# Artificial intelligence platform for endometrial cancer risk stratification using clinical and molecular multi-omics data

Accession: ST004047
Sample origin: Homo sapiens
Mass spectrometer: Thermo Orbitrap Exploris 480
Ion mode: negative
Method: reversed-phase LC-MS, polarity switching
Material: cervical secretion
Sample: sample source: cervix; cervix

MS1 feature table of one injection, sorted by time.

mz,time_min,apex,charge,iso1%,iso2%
85.029,10.77,4.1e5,-,-,-
519.150,10.77,3.9e5,-,-,-
374.459,10.77,3.8e5,-,-,-
129.019,10.77,3.7e5,-,-,-
172.062,10.77,3.7e5,-,-,-
470.046,10.77,3.7e5,-,-,-
88.004,10.77,3.6e5,-,-,-
171.103,10.77,3.5e5,-,-,-
348.001,10.77,3.5e5,-,-,-
697.267,10.77,3.4e5,2,84,-
449.005,10.77,3.2e5,-,-,-
165.019,10.77,3.2e5,-,-,-
542.068,10.77,3.0e5,-,-,-
588.076,10.77,2.7e5,-,-,-
505.989,10.79,3.0e6,1,11,-
601.009,10.79,2.2e6,1,18,-
325.520,10.79,1.2e6,-,-,-
483.558,10.79,1.1e6,2,34,-
306.077,10.79,7.0e5,-,-,-
181.938,10.79,6.7e5,-,-,-
377.034,10.79,6.6e5,-,-,-
579.597,10.79,5.9e5,-,-,-
500.278,10.79,4.3e5,-,-,-
190.888,10.79,3.9e5,-,-,-
196.885,10.79,3.1e5,-,-,-
272.089,10.79,3.0e5,-,-,-
424.978,10.79,2.9e5,-,-,-
401.186,10.79,2.9e5,-,-,-
112.986,10.80,2.2e6,-,-,-
300.001,10.80,1.7e6,-,-,-
78.959,10.80,1.5e6,-,-,-
622.991,10.80,1.4e6,1,18,-
101.061,10.80,1.3e6,-,-,-
271.228,10.80,4.8e5,-,-,-
269.212,10.80,4.7e5,-,-,-
299.259,10.80,4.3e5,-,-,-
240.871,10.80,3.7e5,-,-,-
196.879,10.80,3.3e5,-,-,-
300.503,10.80,3.1e5,-,-,-
360.049,10.80,3.0e5,-,-,-
248.960,10.80,2.7e5,-,-,-
186.929,10.81,2.2e6,-,-,-
527.971,10.81,1.5e6,-,-,-
98.956,10.81,1.1e6,-,-,-
254.917,10.81,1.1e6,-,-,-
243.953,10.81,8.6e5,-,-,-
364.026,10.81,6.7e5,-,-,-
260.873,10.81,6.5e5,-,-,-
216.909,10.81,5.6e5,-,-,-
271.907,10.81,5.0e5,-,-,-
164.889,10.81,4.6e5,-,-,-
185.911,10.81,4.6e5,-,-,-
442.017,10.81,4.5e5,-,-,-
386.008,10.81,4.2e5,-,-,-
344.979,10.81,3.8e5,-,-,-
238.891,10.81,3.6e5,-,-,-
310.992,10.81,3.6e5,-,-,-
322.904,10.81,3.6e5,-,-,-
162.889,10.81,3.4e5,-,-,-
161.890,10.81,3.3e5,-,-,-
268.933,10.82,1.4e6,-,-,-
448.004,10.82,9.4e5,-,-,-
129.976,10.82,9.1e5,-,-,-
549.953,10.82,8.8e5,-,-,-
816.576,10.82,7.3e5,1,45,-
276.992,10.82,5.6e5,-,-,-
358.995,10.82,5.5e5,-,-,-
644.973,10.82,4.9e5,-,-,-
336.920,10.82,4.4e5,-,-,-
337.236,10.82,4.0e5,-,-,-
168.003,10.82,3.3e5,-,-,-
282.948,10.83,1.7e6,-,-,-
480.310,10.83,7.9e5,1,25,-
297.244,10.83,6.8e5,-,-,-
282.252,10.83,6.4e5,-,-,-
350.936,10.83,5.4e5,-,-,-
365.268,10.83,5.0e5,-,-,-
174.002,10.83,4.2e5,-,-,-
303.233,10.83,4.1e5,-,-,-
558.900,10.83,3.9e5,-,-,-
554.347,10.83,3.8e5,-,-,-
178.963,10.83,3.8e5,-,-,-
287.952,10.83,3.5e5,-,-,-
89.024,10.84,1.9e6,-,-,-
291.007,10.84,1.2e6,-,-,-
373.010,10.84,1.1e6,1,11,-
364.951,10.84,6.2e5,-,-,-
87.045,10.84,4.8e5,-,-,-
209.004,10.84,4.7e5,-,-,-
318.980,10.84,3.4e5,-,-,-
440.998,10.84,3.1e5,-,-,-
414.999,10.84,3.1e5,-,-,-
432.938,10.84,3.0e5,-,-,-
446.954,10.84,2.9e5,-,-,-
96.970,10.85,9.9e5,-,-,-
141.010,10.85,2.8e5,-,-,-
101.061,10.86,1.5e6,-,-,-
332.996,10.86,7.1e5,-,-,-
204.904,10.86,4.2e5,-,-,-
260.961,10.86,2.7e5,-,-,-
74.025,10.88,1.7e6,-,-,-
497.002,10.88,4.3e5,-,-,-
73.030,10.89,5.6e5,-,-,-
342.964,10.89,3.7e5,-,-,-
98.972,10.89,2.8e5,-,-,-
198.905,10.89,2.5e5,-,-,-
347.012,10.90,8.8e5,1,13,-
274.976,10.90,6.3e5,-,-,-
455.014,10.90,5.6e5,-,-,-
141.053,10.90,5.3e5,-,-,-
429.014,10.90,3.7e5,-,-,-
141.010,10.90,3.5e5,-,-,-
354.061,10.90,3.5e5,-,-,-
511.018,10.90,3.4e5,-,-,-
141.023,10.90,3.0e5,-,-,-
306.026,10.90,3.0e5,1,27,-
265.008,10.90,2.6e5,-,-,-
88.988,10.91,6.9e5,-,-,-
356.979,10.91,5.1e5,-,-,-
202.903,10.91,3.1e5,-,-,-
96.970,10.92,1.5e6,-,-,-
134.047,10.92,6.1e5,-,-,-
99.006,10.92,3.6e5,-,-,-
101.934,10.94,1.3e6,-,-,-
115.076,10.94,9.1e5,-,-,-
103.040,10.94,6.4e5,-,-,-
143.021,10.94,4.7e5,-,-,-
156.991,10.94,4.2e5,-,-,-
537.016,10.94,3.0e5,-,-,-
161.010,10.95,6.5e5,1,14,18
407.020,10.95,3.0e5,-,-,-
187.010,10.96,1.5e6,1,10,16
365.031,10.96,1.0e6,1,17,12
325.017,10.96,3.9e5,-,-,-
269.013,10.96,3.8e5,1,18,-
283.028,10.98,2.5e6,1,18,14
176.988,10.98,5.8e5,-,-,-
447.035,10.98,5.1e5,1,33,19
276.931,10.98,4.4e5,-,-,-
344.999,10.98,3.5e5,1,23,-
523.021,10.98,3.0e5,1,38,-
186.956,10.98,2.6e5,-,-,-
284.990,10.99,1.0e6,-,-,-
448.996,10.99,7.8e5,-,-,-
360.976,10.99,7.2e5,-,-,-
441.017,10.99,5.6e5,-,-,-
129.976,10.99,5.4e5,-,-,-
268.959,10.99,2.8e5,-,-,-
189.980,10.99,2.6e5,-,-,-
220.996,11.00,2.1e6,1,7,-
359.015,11.00,1.8e6,1,23,17
456.995,11.00,1.1e6,1,15,-
132.923,11.00,6.6e5,-,-,-
188.972,11.00,2.6e5,-,-,-
231.978,11.01,1.5e6,1,9,-
366.993,11.01,8.7e5,-,-,-
538.998,11.01,8.1e5,1,18,-
545.015,11.01,7.7e5,1,17,-
498.984,11.01,4.5e5,-,-,-
621.001,11.01,4.4e5,-,-,-
627.018,11.01,4.4e5,-,-,-
392.964,11.01,3.4e5,-,-,-
236.971,11.02,2.6e6,1,6,14
334.977,11.02,6.6e5,-,-,-
143.991,11.02,6.2e5,-,-,-
316.979,11.02,4.3e5,-,-,-
194.928,11.02,4.1e5,-,-,-
317.976,11.02,3.1e5,-,-,-
524.982,11.02,2.9e5,-,-,-
235.973,11.03,2.6e6,1,7,6
398.982,11.03,4.0e5,1,39,-
530.999,11.03,3.1e5,-,-,-
464.015,11.04,2.9e5,-,-,-
219.977,11.05,2.8e5,-,-,-
240.969,11.09,4.2e5,-,-,-
96.970,11.15,1.0e6,-,-,-
103.040,11.15,7.2e5,-,-,-
89.024,11.19,2.3e6,-,-,-
116.972,11.19,4.7e5,-,-,-
74.025,11.20,2.8e6,-,-,-
103.040,11.21,7.2e5,-,-,-
116.972,11.23,4.6e5,-,-,-
96.970,11.27,1.0e6,-,-,-
116.972,11.28,5.6e5,-,-,-
73.029,11.31,3.5e5,-,-,-
89.024,11.32,2.3e6,-,-,-
96.970,11.37,1.2e6,-,-,-
89.024,11.38,2.5e6,-,-,-
116.972,11.38,6.3e5,-,-,-
134.047,11.39,3.9e5,-,-,-
96.960,11.42,1.8e6,-,-,-
101.061,11.42,7.7e5,-,-,-
96.960,11.47,1.7e6,-,-,-
89.024,11.50,2.7e6,-,-,-
116.972,11.50,6.9e5,-,-,-
96.960,11.52,2.0e6,-,-,-
96.970,11.56,1.3e6,-,-,-
96.960,11.57,1.8e6,-,-,-
101.061,11.59,6.1e5,-,-,-
75.009,11.61,3.7e5,-,-,-
96.970,11.62,1.3e6,-,-,-
73.029,11.64,3.3e5,-,-,-
96.960,11.65,1.8e6,-,-,-
89.024,11.68,2.6e6,-,-,-
78.959,11.70,8.4e5,-,-,-
101.061,11.73,6.3e5,-,-,-
96.970,11.82,1.3e6,-,-,-
112.986,11.84,3.8e5,-,-,-
96.970,11.87,1.3e6,-,-,-
78.959,11.89,8.9e5,-,-,-
121.029,11.93,4.0e5,-,-,-
127.002,11.94,4.3e5,-,-,-
